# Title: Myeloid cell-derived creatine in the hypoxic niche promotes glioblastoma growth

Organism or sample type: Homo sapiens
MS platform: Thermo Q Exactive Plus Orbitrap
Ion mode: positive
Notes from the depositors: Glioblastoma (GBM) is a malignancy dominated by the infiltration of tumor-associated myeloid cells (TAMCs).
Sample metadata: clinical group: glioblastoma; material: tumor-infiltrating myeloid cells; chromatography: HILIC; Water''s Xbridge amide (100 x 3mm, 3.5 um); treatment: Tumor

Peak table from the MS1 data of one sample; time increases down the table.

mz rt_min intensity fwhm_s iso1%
444.331 0.89 1.1e4 23 -
106.039 0.89 1.1e4 23 -
158.012 0.89 1.0e4 13 -
77.071 0.91 3.4e4 32 -
215.158 0.91 1.6e4 38 -
98.060 0.91 1.4e4 21 -
266.152 0.91 1.4e4 13 -
82.991 0.91 8.9e3 15 -
84.057 0.94 1.3e5 23 -
83.058 0.94 1.1e5 36 -
153.066 0.94 1.9e4 36 -
154.087 0.94 1.5e4 34 -
75.100 0.94 1.4e4 46 -
112.076 0.94 1.1e4 36 -
247.004 0.97 1.2e4 16 -
196.007 0.97 1.2e4 13 -
96.057 1.01 1.8e4 32 -
438.046 1.01 1.8e4 38 -
211.984 1.01 1.7e4 25 -
125.107 1.01 1.7e4 13 -
304.742 1.01 1.6e4 23 -
149.071 1.01 1.6e4 63 -
214.939 1.01 1.4e4 53 -
230.248 1.01 1.3e4 31 -
156.877 1.01 1.3e4 28 -
184.062 1.01 1.1e4 11 -
389.257 1.01 1.1e4 13 -
248.781 1.04 1.5e4 25 -
83.034 1.04 1.4e4 13 -
465.260 1.04 1.3e4 19 -
131.089 1.08 1.6e4 12 -
115.095 1.08 1.4e4 28 -
415.210 1.08 1.1e4 17 -
142.123 1.11 1.6e4 76 -
135.101 1.11 1.5e4 15 -
134.118 1.13 1.5e4 30 -
398.241 1.13 1.3e4 36 -
215.932 1.13 1.3e4 27 -
219.947 1.13 1.2e4 23 -
227.139 1.13 1.2e4 17 -
81.036 1.13 1.2e4 29 -
146.027 1.13 1.1e4 34 -
81.025 1.13 1.1e4 44 -
94.930 1.17 1.9e4 109 -
154.097 1.17 1.3e4 19 -
379.992 1.17 1.1e4 15 -
189.123 1.20 1.3e4 19 -
189.052 1.20 1.2e4 34 -
304.008 1.20 1.2e4 19 -
345.230 1.20 9.7e3 23 -
118.076 1.20 8.9e3 15 -
278.953 1.23 4.1e4 17 -
433.241 1.23 1.5e4 10 -
180.987 1.23 1.3e4 48 -
201.026 1.23 1.1e4 21 -
96.057 1.27 2.0e4 29 -
179.118 1.27 1.1e4 25 -
298.186 1.27 1.1e4 27 -
191.887 1.27 9.0e3 17 -
83.058 1.30 1.3e5 34 -
337.142 1.30 1.4e4 42 -
81.071 1.30 1.2e4 34 -
131.090 1.33 1.5e4 19 -
184.062 1.33 1.4e4 47 -
121.970 1.36 2.0e4 23 -
82.052 1.36 1.6e4 29 -
356.682 1.36 8.8e3 15 -
186.828 1.39 4.0e4 124 -
83.087 1.39 1.9e4 59 -
156.102 1.39 1.4e4 71 -
106.039 1.39 1.3e4 59 -
184.030 1.39 1.2e4 30 -
332.894 1.39 1.2e4 38 -
226.073 1.39 9.9e3 34 -
84.057 1.43 1.2e5 19 -
186.112 1.43 1.7e4 80 -
266.152 1.43 1.7e4 32 -
435.315 1.43 1.6e4 36 -
195.088 1.43 1.3e4 61 -
190.097 1.43 1.2e4 15 -
166.051 1.46 7.8e4 78 16
264.755 1.46 1.7e4 59 -
130.050 1.46 1.7e4 141 -
85.076 1.46 1.5e4 17 -
215.158 1.46 1.2e4 23 -
87.100 1.46 9.5e3 42 -
190.107 1.46 8.6e3 15 -
140.001 1.48 9.6e4 32 -
83.069 1.48 2.6e4 48 -
89.070 1.48 2.3e4 34 -
181.033 1.48 1.7e4 29 -
160.116 1.48 1.3e4 53 -
304.008 1.48 1.0e4 11 -
118.077 1.48 8.0e3 17 -
131.118 1.51 5.9e4 118 -
278.955 1.51 5.5e4 25 -
85.067 1.51 2.4e4 80 -
83.033 1.51 2.2e4 122 -
152.022 1.51 1.5e4 13 -
123.058 1.51 1.3e4 15 -
178.925 1.51 1.1e4 13 -
75.063 1.51 9.9e3 15 -
239.977 1.55 1.9e4 47 -
339.017 1.55 1.7e4 28 -
82.052 1.55 1.4e4 17 -
200.111 1.55 1.3e4 23 -
465.260 1.55 1.2e4 17 -
405.209 1.55 1.2e4 30 -
157.133 1.55 1.1e4 68 -
204.967 1.58 1.8e4 42 -
155.082 1.58 1.6e4 63 -
136.943 1.58 1.5e4 21 -
114.070 1.58 1.3e4 11 -
243.134 1.58 1.3e4 13 -
74.071 1.61 1.1e4 23 -
214.836 1.65 1.8e4 11 -
328.196 1.65 1.7e4 36 -
183.124 1.65 1.7e4 30 -
394.649 1.65 1.4e4 13 -
164.067 1.65 1.2e4 26 -
223.009 1.65 1.1e4 11 -
200.043 1.65 9.6e3 13 -
150.058 1.68 5.0e4 7 -
79.987 1.68 2.7e4 19 -
83.081 1.68 2.3e4 40 -
129.139 1.68 1.9e4 141 -
81.053 1.68 1.3e4 32 -
100.076 1.70 6.1e4 139 -
86.060 1.70 6.0e4 144 -
77.071 1.70 3.6e4 65 -
227.069 1.70 1.7e4 21 -
229.141 1.70 1.6e4 17 -
304.175 1.70 1.2e4 15 -
83.052 1.74 3.2e4 38 -
230.186 1.74 1.9e4 57 -
284.170 1.74 1.8e4 40 -
98.060 1.74 1.5e4 17 -
85.061 1.74 1.3e4 19 -
254.160 1.77 1.8e4 40 -
270.885 1.77 9.2e3 15 -
180.978 1.80 2.0e4 30 -
378.675 1.80 1.9e4 44 -
65.026 1.80 1.5e4 31 -
280.950 1.80 1.2e4 13 -
112.076 1.80 1.2e4 23 -
159.092 1.80 9.9e3 31 -
83.069 1.84 2.7e4 25 -
83.087 1.84 2.3e4 69 -
238.982 1.84 1.8e4 25 -
139.945 1.84 1.1e4 21 -
214.836 1.84 1.0e4 9 -
278.954 1.86 4.0e4 11 -
185.128 1.86 1.4e4 97 -
97.040 1.86 1.4e4 11 -
201.026 1.86 1.3e4 15 -
236.915 1.89 3.2e4 69 -
200.164 1.89 2.0e4 24 -
82.052 1.89 1.3e4 29 -
488.357 1.89 1.2e4 21 -
156.138 1.93 1.4e4 10 -
218.033 1.93 1.3e4 25 -
165.113 1.93 1.3e4 19 -
208.081 1.93 7.8e3 11 -
351.001 1.96 1.8e4 15 -
180.109 1.96 1.7e4 55 -
178.123 1.96 1.3e4 36 -
135.101 1.96 1.2e4 21 -
271.806 1.96 1.2e4 31 -
131.129 1.96 1.2e4 14 -
83.058 1.99 1.3e5 23 -
140.001 1.99 1.0e5 13 -
304.742 1.99 2.2e4 42 -
75.100 1.99 1.3e4 46 -
371.092 1.99 1.3e4 23 -
278.955 2.03 4.8e4 39 -
248.781 2.03 1.9e4 80 -
254.160 2.03 1.8e4 35 -
387.179 2.03 1.4e4 32 -
230.175 2.03 1.4e4 19 -
174.112 2.03 1.3e4 29 -
448.350 2.06 2.2e4 38 -
320.716 2.06 2.2e4 97 -
322.714 2.06 1.5e4 41 -
167.093 2.06 1.4e4 53 -
83.058 2.09 1.3e5 15 -
81.042 2.09 5.6e4 56 -
230.248 2.09 2.2e4 50 -
134.081 2.09 2.0e4 12 -
263.822 2.09 1.3e4 32 -
156.077 2.09 1.3e4 17 -
212.839 2.09 1.0e4 13 -
158.096 2.09 1.0e4 14 -
179.092 2.09 1.0e4 19 -
150.058 2.12 5.4e4 39 -
89.071 2.12 2.7e4 44 -
152.022 2.12 2.3e4 53 -
123.971 2.12 1.7e4 53 -
118.117 2.12 1.5e4 31 -
121.059 2.12 1.5e4 97 -
132.085 2.12 1.5e4 53 -
186.149 2.12 1.5e4 29 -
83.068 2.15 1.9e4 59 -
153.066 2.15 1.5e4 44 -
180.978 2.15 1.4e4 34 -
465.260 2.15 1.4e4 18 -
243.134 2.15 1.3e4 23 -
96.057 2.19 1.9e4 40 -
81.036 2.19 1.5e4 72 -
176.092 2.19 1.3e4 27 -
98.060 2.19 1.3e4 44 -
196.961 2.19 1.3e4 25 -
81.071 2.19 1.2e4 35 -
469.327 2.19 1.1e4 20 -
336.690 2.22 1.8e4 80 -
219.947 2.22 1.2e4 15 -
156.877 2.22 1.2e4 20 -
106.052 2.25 3.1e4 80 -
497.235 2.25 2.2e4 71 -
265.820 2.25 1.3e4 31 -
132.056 2.28 1.8e4 67 -
470.579 2.28 1.3e4 31 -
392.906 2.28 1.1e4 34 -
83.063 2.31 1.0e5 38 -
366.975 2.31 1.7e4 80 -
149.071 2.31 1.6e4 10 -
371.092 2.31 1.4e4 10 -
394.648 2.31 1.3e4 32 -
344.981 2.31 1.3e4 13 -
138.944 2.31 1.0e4 25 -
83.040 2.35 2.4e4 27 -
83.081 2.35 2.2e4 32 -
183.124 2.35 2.0e4 26 -
118.088 2.35 1.7e4 18 -
338.687 2.35 1.5e4 94 -
194.899 2.35 1.5e4 25 -
114.070 2.35 1.2e4 14 -
262.758 2.38 2.8e4 84 -
155.092 2.38 1.9e4 27 -
105.110 2.38 1.6e4 92 -
319.981 2.38 1.6e4 21 -
138.103 2.38 1.4e4 19 -
157.134 2.38 1.4e4 16 -
396.646 2.38 1.3e4 23 -
126.091 2.38 1.3e4 23 -
117.113 2.41 2.3e5 19 -
316.920 2.41 3.2e4 51 -
543.075 2.41 1.7e4 29 -
240.144 2.41 1.6e4 27 -
121.970 2.41 1.6e4 55 -
185.059 2.41 1.5e4 25 -
112.087 2.41 1.2e4 19 -
170.081 2.41 1.1e4 23 -
176.875 2.41 1.0e4 13 -
300.946 2.44 4.1e4 94 -
407.049 2.44 1.4e4 67 -
197.873 2.44 1.4e4 44 -
282.980 2.44 1.2e4 17 -
122.924 2.44 9.3e3 25 -
271.806 2.44 8.4e3 15 -
83.034 2.47 2.1e4 52 -
351.001 2.47 1.9e4 26 -
438.046 2.47 1.4e4 55 -
115.050 2.47 1.3e4 17 -
165.113 2.47 1.1e4 15 -
83.087 2.50 1.9e4 27 -
120.081 2.50 1.7e4 46 -
118.117 2.50 1.4e4 21 -
266.152 2.50 1.4e4 13 -
166.107 2.50 1.4e4 40 -
134.081 2.50 1.1e4 21 -
81.048 2.54 4.2e4 46 -
188.825 2.54 3.1e4 101 -
96.057 2.54 2.2e4 15 -
159.157 2.54 1.8e4 19 -
115.095 2.54 1.4e4 17 -
229.141 2.54 1.3e4 12 -
304.743 2.54 1.2e4 10 -
226.073 2.54 1.1e4 27 -
219.946 2.54 1.0e4 13 -
83.065 2.57 3.2e4 18 -
508.318 2.57 2.8e4 14 -
247.210 2.57 1.4e4 19 -
154.087 2.57 1.4e4 15 -
182.092 2.57 1.4e4 11 -
160.116 2.57 1.2e4 40 -
83.064 2.60 4.8e4 21 -
155.081 2.60 1.8e4 17 -
182.025 2.60 1.8e4 12 -
183.024 2.60 1.5e4 23 -
81.064 2.60 1.4e4 19 -
318.719 2.60 1.3e4 28 -
70.065 2.63 1.4e5 117 -
83.069 2.63 2.7e4 28 -
82.053 2.63 1.9e4 10 -
152.070 2.63 1.6e4 108 -
83.034 2.63 1.6e4 23 -
156.077 2.63 1.3e4 27 -
132.085 2.63 1.3e4 23 -
533.350 2.66 2.5e5 7 -
513.253 2.66 2.4e5 7 -
110.060 2.66 2.1e4 19 -
167.093 2.66 1.2e4 27 -
499.153 2.69 2.0e5 8 -
483.179 2.69 1.3e5 8 -
461.197 2.69 1.3e5 8 -
504.323 2.73 1.3e5 11 -
663.452 2.76 2.4e5 8 57
776.230 2.76 2.3e5 8 63
619.434 2.76 2.1e5 8 -
642.435 2.76 2.1e5 6 60
599.338 2.76 1.9e5 6 -
701.407 2.76 1.7e5 8 -
868.514 2.76 1.2e5 6 -
850.248 2.76 1.1e5 8 -
346.331 2.76 7.0e4 21 38
564.428 2.76 6.7e4 7 -
684.201 2.76 4.0e4 7 -
407.050 2.76 1.7e4 8 -
588.484 2.79 2.5e5 7 -
575.489 2.79 2.2e5 7 44
616.515 2.79 1.7e5 7 32
836.541 2.79 1.7e5 7 -
553.390 2.79 1.6e5 7 -
72.701 2.79 1.6e5 7 -
596.418 2.79 7.0e4 7 -
659.288 2.79 6.8e4 7 -
536.165 2.79 6.7e4 7 -
393.012 2.98 2.4e5 9 -
392.265 3.10 2.2e5 8 -
140.002 3.10 1.8e5 27 -
432.297 3.14 1.7e5 10 -
167.048 3.14 1.4e5 23 -
286.249 3.14 1.0e5 11 -
418.186 3.17 2.2e5 7 -
186.828 3.17 3.9e4 11 -
403.175 3.20 1.3e5 15 -
233.079 3.20 3.8e4 17 -
441.131 3.23 1.3e5 9 -
263.032 3.23 4.2e4 10 -
170.854 3.23 3.8e4 11 -
129.102 3.23 3.3e4 9 -
140.082 3.23 3.0e4 38 -
172.152 3.23 2.9e4 21 -
155.154 3.23 2.7e4 15 -
141.102 3.23 1.9e4 13 -
244.191 3.26 1.7e5 8 -
84.057 3.26 1.3e5 100 -
207.078 3.26 6.3e4 10 -
283.118 3.26 5.4e4 13 -
80.049 3.26 4.7e4 172 -
62.060 3.26 3.3e4 17 -
147.168 3.26 2.6e4 13 -
61.029 3.26 2.1e4 19 -
114.055 3.29 3.1e4 15 -
245.115 3.29 3.0e4 15 -
115.063 3.29 2.6e4 10 -
89.071 3.29 2.4e4 15 -
225.189 3.29 2.1e4 11 -
64.017 3.29 1.6e4 15 -
234.149 3.33 5.4e4 7 -
533.406 3.33 5.0e4 15 -
86.024 3.33 2.5e4 17 -
215.256 3.33 2.1e4 7 -
109.076 3.33 1.4e4 9 -
124.087 3.36 1.8e5 25 -
245.026 3.36 7.6e4 7 -
204.831 3.36 6.9e4 7 -
461.228 3.36 4.8e4 10 -
261.131 3.36 3.3e4 15 -
130.159 3.36 3.3e4 17 -
113.071 3.36 2.8e4 17 -
244.787 3.36 2.7e4 13 -
172.133 3.36 2.7e4 13 -
360.957 3.36 2.5e4 9 -
210.134 3.36 2.0e4 15 -
83.087 3.36 2.0e4 13 -
83.069 3.36 2.0e4 9 -
104.107 3.39 9.1e4 71 -
122.096 3.39 6.4e4 15 -
251.185 3.39 5.4e4 10 -
186.112 3.39 4.1e4 8 -
496.219 3.39 3.9e4 19 -
116.891 3.39 2.8e4 11 -
170.118 3.39 1.9e4 11 -
117.113 3.42 1.4e5 23 -
155.087 3.42 7.2e4 13 -
97.076 3.42 3.6e4 19 -
139.087 3.42 3.5e4 21 -
123.092 3.42 2.1e4 13 -
854.568 3.45 2.5e5 8 -
856.583 3.45 2.3e5 8 45
858.598 3.45 1.3e5 8 -
419.170 3.45 1.1e5 8 -
816.587 3.45 9.4e4 13 -
144.102 3.45 4.4e4 21 -
139.915 3.48 3.1e4 23 -
89.842 3.52 1.8e5 8 -
346.331 3.52 1.1e5 8 -
372.347 3.52 6.1e4 14 -
86.950 3.55 2.5e5 8 -
